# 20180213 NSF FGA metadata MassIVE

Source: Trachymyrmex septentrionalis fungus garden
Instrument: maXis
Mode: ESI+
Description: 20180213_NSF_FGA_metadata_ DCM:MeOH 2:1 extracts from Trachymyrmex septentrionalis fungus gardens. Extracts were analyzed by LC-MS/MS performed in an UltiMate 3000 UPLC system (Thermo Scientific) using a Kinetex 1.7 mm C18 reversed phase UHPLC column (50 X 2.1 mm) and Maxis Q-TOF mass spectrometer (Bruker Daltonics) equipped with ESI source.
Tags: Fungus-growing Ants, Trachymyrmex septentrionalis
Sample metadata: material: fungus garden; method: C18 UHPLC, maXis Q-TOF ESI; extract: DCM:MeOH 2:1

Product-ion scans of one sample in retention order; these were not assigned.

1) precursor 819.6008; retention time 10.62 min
# ProductMz  int [%]
181.046  10
236.997  11
267.998  11
371.318  12
549.026  10
582.482  12
596.402  11
762.502  9
771.503  10
775.438  13
815.010  11
817.590  16
817.695  10
819.592  100

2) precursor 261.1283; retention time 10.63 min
# ProductMz  int [%]
115.965  7
117.980  14
170.990  13
184.097  10
190.137  7
212.883  7
221.859  9
222.971  9
238.998  5
261.129  100

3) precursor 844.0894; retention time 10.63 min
# ProductMz  int [%]
185.124  11
222.975  12
226.951  14
298.091  10
308.966  10
387.266  16
480.279  10
499.289  10
559.500  12
705.447  16
706.981  15
711.165  11
801.627  11
844.087  100

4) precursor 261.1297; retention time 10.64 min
# ProductMz  int [%]
152.982  10
170.996  6
179.111  9
189.090  11
202.865  10
222.194  9
261.131  100

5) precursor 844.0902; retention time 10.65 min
# ProductMz  int [%]
101.075  12
140.066  12
173.152  11
219.049  10
253.121  12
306.911  13
331.194  11
367.130  12
385.114  12
593.188  10
640.979  11
841.641  17
842.090  13
844.086  100

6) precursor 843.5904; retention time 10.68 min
# ProductMz  int [%]
158.959  15
190.888  16
303.205  16
472.961  11
511.169  12
582.427  13
686.810  14
761.462  24
772.759  11
788.528  12
813.485  11
841.238  14
841.650  11
843.590  100

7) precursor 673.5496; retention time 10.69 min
# ProductMz  int [%]
107.966  18
115.087  12
137.065  53
138.075  15
204.971  15
316.009  14
320.056  13
373.281  20
402.939  12
423.231  14
655.480  12
656.514  13
671.437  13
673.544  100

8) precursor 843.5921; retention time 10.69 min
# ProductMz  int [%]
182.196  12
234.174  9
314.200  9
367.161  10
374.886  8
389.256  8
455.071  9
675.485  10
682.724  10
779.489  8
819.124  11
841.945  9
841.994  9
843.592  100

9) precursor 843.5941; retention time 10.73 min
# ProductMz  int [%]
173.155  67
216.932  60
221.934  55
269.121  66
299.053  60
319.216  81
475.355  59
570.212  64
698.028  62
773.558  55
783.201  69
800.782  100
802.435  61
824.540  55

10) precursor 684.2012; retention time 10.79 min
# ProductMz  int [%]
115.084  63
149.042  33
207.031  33
221.083  36
225.045  43
239.098  52
266.996  31
281.048  55
285.006  35
341.016  100
355.066  71
356.066  32
359.025  87
429.092  42

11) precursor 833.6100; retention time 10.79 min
# ProductMz  int [%]
149.048  12
267.085  44
281.052  27
285.098  33
341.020  26
355.065  22
356.071  12
359.022  23
374.080  12
400.982  16
415.028  29
773.591  14
831.601  23
833.605  100

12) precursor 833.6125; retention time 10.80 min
# ProductMz  int [%]
149.043  21
221.077  26
239.094  19
240.094  16
266.991  18
267.081  22
285.093  37
299.062  16
355.064  39
356.068  14
370.115  14
831.580  16
831.636  30
833.605  100

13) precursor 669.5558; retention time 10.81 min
# ProductMz  int [%]
98.101  6
113.083  7
137.068  6
227.018  5
237.220  5
255.052  7
351.311  8
352.280  11
373.286  32
374.294  13
496.981  6
601.071  6
667.551  9
669.553  100

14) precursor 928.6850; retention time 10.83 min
# ProductMz  int [%]
111.061  9
174.952  7
261.023  7
314.141  8
347.894  7
386.775  7
487.281  9
531.196  8
556.999  9
695.566  11
868.652  8
926.641  8
926.688  10
928.679  100

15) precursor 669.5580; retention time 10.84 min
# ProductMz  int [%]
115.087  42
158.961  15
176.064  10
343.141  11
351.298  24
369.316  13
373.283  17
374.292  10
376.283  15
603.491  14
603.520  12
667.443  12
667.588  10
669.552  100

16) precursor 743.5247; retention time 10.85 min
# ProductMz  int [%]
171.066  16
195.002  22
217.100  13
226.949  25
265.242  14
280.007  15
293.152  14
330.852  15
564.483  15
605.114  13
633.428  14
739.824  15
741.656  16
743.528  100

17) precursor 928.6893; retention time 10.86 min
# ProductMz  int [%]
109.099  14
117.066  10
118.086  12
124.935  7
134.019  9
363.154  11
503.114  7
575.979  8
625.406  9
711.415  11
763.516  11
925.561  8
926.670  13
928.692  100

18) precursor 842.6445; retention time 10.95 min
# ProductMz  int [%]
176.066  21
318.989  21
331.201  16
367.192  16
439.150  14
520.320  14
603.489  17
639.972  14
662.288  16
686.965  17
728.508  20
774.617  19
840.618  33
842.651  100

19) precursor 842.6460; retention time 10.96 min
# ProductMz  int [%]
150.048  9
158.966  8
179.101  9
226.947  15
261.030  8
306.892  9
353.025  8
391.302  11
397.358  7
728.509  15
729.527  8
756.501  8
840.633  38
842.644  100

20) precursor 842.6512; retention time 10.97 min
# ProductMz  int [%]
226.944  5
245.111  6
340.924  5
368.235  6
381.236  5
399.236  6
718.921  6
730.511  14
730.583  5
731.520  7
733.498  6
755.380  5
840.630  14
842.655  100

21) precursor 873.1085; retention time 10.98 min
# ProductMz  int [%]
173.146  18
226.952  21
243.176  19
322.954  13
339.026  14
541.105  14
610.501  19
709.291  14
711.045  18
801.015  17
806.927  16
807.029  14
870.532  13
873.114  100

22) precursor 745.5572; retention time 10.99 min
# ProductMz  int [%]
95.085  6
147.105  5
159.965  7
176.066  5
219.003  6
355.148  5
412.941  5
450.362  6
521.307  12
633.435  31
634.430  21
743.521  12
743.600  7
745.559  100

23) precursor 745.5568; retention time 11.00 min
# ProductMz  int [%]
117.958  2
194.996  4
205.043  3
227.124  2
278.192  2
391.173  5
521.320  4
522.303  4
607.484  2
633.432  33
634.432  14
635.451  5
743.538  2
745.555  100

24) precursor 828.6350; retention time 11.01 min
# ProductMz  int [%]
137.064  13
149.046  13
156.947  14
165.088  12
207.141  16
391.284  44
392.275  20
447.101  14
575.421  22
576.444  17
695.518  13
725.129  12
825.649  17
828.637  100

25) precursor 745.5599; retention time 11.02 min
# ProductMz  int [%]
142.939  2
190.999  3
319.113  2
355.005  2
409.178  4
424.949  2
521.307  11
522.311  3
633.436  33
634.441  6
635.430  3
725.517  2
743.516  3
745.557  100

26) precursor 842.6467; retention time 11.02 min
# ProductMz  int [%]
115.966  4
331.199  3
409.200  4
430.249  4
506.273  4
557.787  4
692.272  3
704.616  4
728.509  6
729.509  6
730.514  6
840.638  15
840.708  3
842.650  100

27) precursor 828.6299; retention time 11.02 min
# ProductMz  int [%]
194.133  10
207.132  9
235.169  7
254.139  6
279.155  11
391.280  52
392.278  13
575.424  8
576.430  11
618.428  7
695.492  7
780.369  7
788.976  7
828.632  100

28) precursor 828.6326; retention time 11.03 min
# ProductMz  int [%]
179.102  5
194.129  7
205.071  5
207.133  16
222.150  8
254.193  6
378.273  5
391.283  47
392.281  19
575.433  9
583.375  6
693.017  5
695.506  6
828.634  100

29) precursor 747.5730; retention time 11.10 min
# ProductMz  int [%]
196.986  1
505.326  2
521.314  2
521.622  1
522.299  2
523.331  2
524.321  1
524.354  2
633.432  5
635.454  20
636.457  7
637.471  1
745.573  9
747.577  100

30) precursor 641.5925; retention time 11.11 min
# ProductMz  int [%]
158.965  31
200.989  17
285.026  22
312.158  16
341.282  15
439.807  18
503.175  17
585.573  15
596.978  18
605.008  16
617.278  15
638.578  17
639.564  18
641.592  100

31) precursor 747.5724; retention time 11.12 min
# ProductMz  int [%]
189.018  1
247.135  2
393.186  1
523.330  4
524.303  2
633.430  4
635.451  18
636.455  4
637.047  1
637.461  2
661.256  1
725.477  1
745.564  9
747.575  100

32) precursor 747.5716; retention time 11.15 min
# ProductMz  int [%]
245.034  5
318.985  5
409.206  4
477.330  4
521.305  7
523.292  6
523.319  7
633.433  26
634.445  37
635.448  23
681.301  5
706.138  5
745.559  96
747.573  100

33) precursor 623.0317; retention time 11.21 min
# ProductMz  int [%]
115.084  8
289.959  9
351.955  9
373.960  12
393.968  26
413.982  18
442.958  8
457.997  13
476.014  15
540.006  53
558.020  25
621.383  9
621.417  10
623.034  100

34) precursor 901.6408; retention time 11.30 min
# ProductMz  int [%]
202.957  13
405.009  14
405.915  16
429.177  13
429.296  20
559.962  16
591.135  13
602.265  18
696.558  17
734.016  14
761.595  14
763.423  15
859.027  22
901.638  100

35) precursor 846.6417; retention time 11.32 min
# ProductMz  int [%]
172.039  9
245.099  11
436.994  7
464.983  7
588.982  7
604.440  7
695.540  7
710.967  7
711.495  7
735.542  8
780.454  7
822.594  13
844.129  7
846.647  100

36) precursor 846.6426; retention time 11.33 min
# ProductMz  int [%]
221.063  7
223.090  8
297.121  6
309.030  5
398.829  6
423.133  6
594.955  5
604.418  5
734.462  5
734.514  9
764.996  6
828.214  6
844.549  10
846.639  100

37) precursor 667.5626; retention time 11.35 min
# ProductMz  int [%]
115.060  13
115.085  100
115.962  17
116.077  14
116.091  23
124.938  13
158.964  23
333.286  22
349.287  12
351.295  46
352.283  24
369.313  29
661.660  14
667.570  16

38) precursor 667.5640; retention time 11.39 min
# ProductMz  int [%]
115.084  100
116.066  18
133.098  33
159.072  15
305.294  16
318.992  16
333.290  23
351.303  35
353.282  18
369.303  27
485.368  15
552.952  16
623.042  15
624.045  14

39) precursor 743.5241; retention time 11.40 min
# ProductMz  int [%]
135.116  23
174.015  16
184.886  17
195.000  23
237.013  14
276.950  13
388.239  13
480.989  17
507.015  18
603.559  15
740.099  15
741.476  18
741.978  14
743.521  100

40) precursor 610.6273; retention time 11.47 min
# ProductMz  int [%]
242.153  13
275.018  12
281.292  12
282.275  100
283.203  12
283.284  21
285.018  12
299.305  88
309.320  22
310.309  90
327.332  26
387.896  12
565.570  20
609.086  13

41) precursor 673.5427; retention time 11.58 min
# ProductMz  int [%]
137.066  24
138.074  22
157.989  13
169.045  20
187.134  16
305.246  14
391.326  13
449.284  12
513.502  13
559.393  12
561.408  52
563.408  22
568.913  15
673.544  100

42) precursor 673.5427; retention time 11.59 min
# ProductMz  int [%]
137.065  33
137.093  17
138.064  14
159.070  12
183.020  11
391.284  10
540.110  9
551.485  9
561.409  19
561.484  10
563.419  10
588.553  11
591.946  9
673.543  100

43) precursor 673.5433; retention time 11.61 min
# ProductMz  int [%]
137.066  34
137.128  11
158.967  10
217.079  10
267.115  14
268.106  11
359.177  12
377.348  14
414.272  11
469.202  10
561.383  11
563.405  19
670.334  15
673.549  100

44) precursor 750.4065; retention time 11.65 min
# ProductMz  int [%]
693.362  3
695.364  3
709.291  2
709.379  100
709.498  2
710.383  49
711.378  50
712.379  20

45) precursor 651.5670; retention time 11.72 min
# ProductMz  int [%]
114.053  27
115.085  100
116.095  10
237.217  13
333.294  17
351.301  48
369.304  9
370.300  9
379.053  10
388.328  9
397.351  12
584.287  9
648.460  16
651.558  12

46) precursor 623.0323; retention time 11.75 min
# ProductMz  int [%]
147.077  11
208.866  12
227.926  12
269.938  13
331.947  12
391.971  11
393.974  21
414.960  13
415.972  18
439.154  11
455.973  13
540.002  53
541.007  12
623.025  100

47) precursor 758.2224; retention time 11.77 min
# ProductMz  int [%]
147.068  49
149.044  32
150.033  23
167.053  31
221.088  59
281.054  100
299.064  76
300.055  39
341.020  41
356.073  41
359.027  59
415.038  27
429.086  39
475.028  22

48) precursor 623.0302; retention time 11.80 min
# ProductMz  int [%]
226.946  20
250.908  42
292.889  18
331.953  30
413.974  42
455.992  20
475.994  23
476.061  19
477.994  40
540.000  100
541.006  29
558.019  48
621.408  18
623.033  93

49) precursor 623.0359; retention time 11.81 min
# ProductMz  int [%]
185.973  12
289.940  17
290.005  16
391.972  14
411.984  12
413.968  16
415.980  18
475.991  20
477.993  30
478.967  27
540.002  100
541.001  27
558.026  55
623.034  80

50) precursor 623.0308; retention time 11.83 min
# ProductMz  int [%]
309.953  11
371.968  10
393.966  25
395.963  14
434.959  10
455.982  21
475.995  13
477.962  10
478.998  15
493.230  10
539.998  58
558.008  23
621.481  17
623.031  100

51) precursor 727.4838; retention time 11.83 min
# ProductMz  int [%]
175.076  17
196.061  19
217.182  21
218.978  20
256.219  19
415.296  17
681.140  20
685.416  23
686.454  18
724.849  24
725.083  26
725.163  87
725.506  61
727.484  100

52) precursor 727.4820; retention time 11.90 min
# ProductMz  int [%]
117.960  19
120.964  18
191.024  19
226.940  21
416.224  15
661.539  16
685.441  47
724.832  36
725.164  41
725.507  24
725.539  21
725.746  15
725.835  19
727.488  100

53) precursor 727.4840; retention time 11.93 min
# ProductMz  int [%]
226.954  13
289.133  14
361.680  17
413.272  32
437.999  15
585.490  20
686.429  12
687.459  16
724.831  19
725.179  58
725.257  12
725.534  29
725.825  22
727.479  100

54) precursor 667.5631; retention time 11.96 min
# ProductMz  int [%]
115.085  100
116.070  30
159.075  13
217.101  20
237.221  18
333.288  20
349.281  16
351.301  73
352.278  31
369.309  66
387.314  15
623.031  21
624.995  16
667.560  39

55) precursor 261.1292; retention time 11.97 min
# ProductMz  int [%]
133.969  7
138.111  11
160.878  6
177.910  4
184.099  8
186.086  10
190.091  14
201.080  8
259.116  9
261.128  100

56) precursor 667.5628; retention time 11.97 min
# ProductMz  int [%]
114.046  15
115.084  100
116.066  23
141.068  15
179.118  16
198.997  15
237.217  26
333.287  25
351.304  89
352.290  37
352.386  15
369.314  25
384.323  15
667.561  44

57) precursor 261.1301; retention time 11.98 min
# ProductMz  int [%]
147.075  10
150.101  10
177.998  4
178.112  9
189.082  10
202.160  7
214.104  5
234.193  9
246.110  11
259.119  5
261.131  100

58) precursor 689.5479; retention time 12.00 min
# ProductMz  int [%]
137.054  25
137.068  38
138.077  23
205.038  17
270.936  17
373.279  18
391.287  18
414.153  19
425.205  27
442.982  20
522.013  20
686.444  18
687.561  24
689.544  100

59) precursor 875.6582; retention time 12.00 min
# ProductMz  int [%]
269.126  16
296.081  22
318.183  15
337.167  16
427.199  15
537.805  15
574.828  15
610.979  20
729.070  15
805.535  15
872.709  16
873.089  22
873.645  20
875.651  100

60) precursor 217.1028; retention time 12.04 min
# ProductMz  int [%]
107.060  9
115.978  10
119.086  14
121.071  10
136.152  4
140.138  14
161.099  10
185.071  10
190.124  9
200.077  12
217.103  100
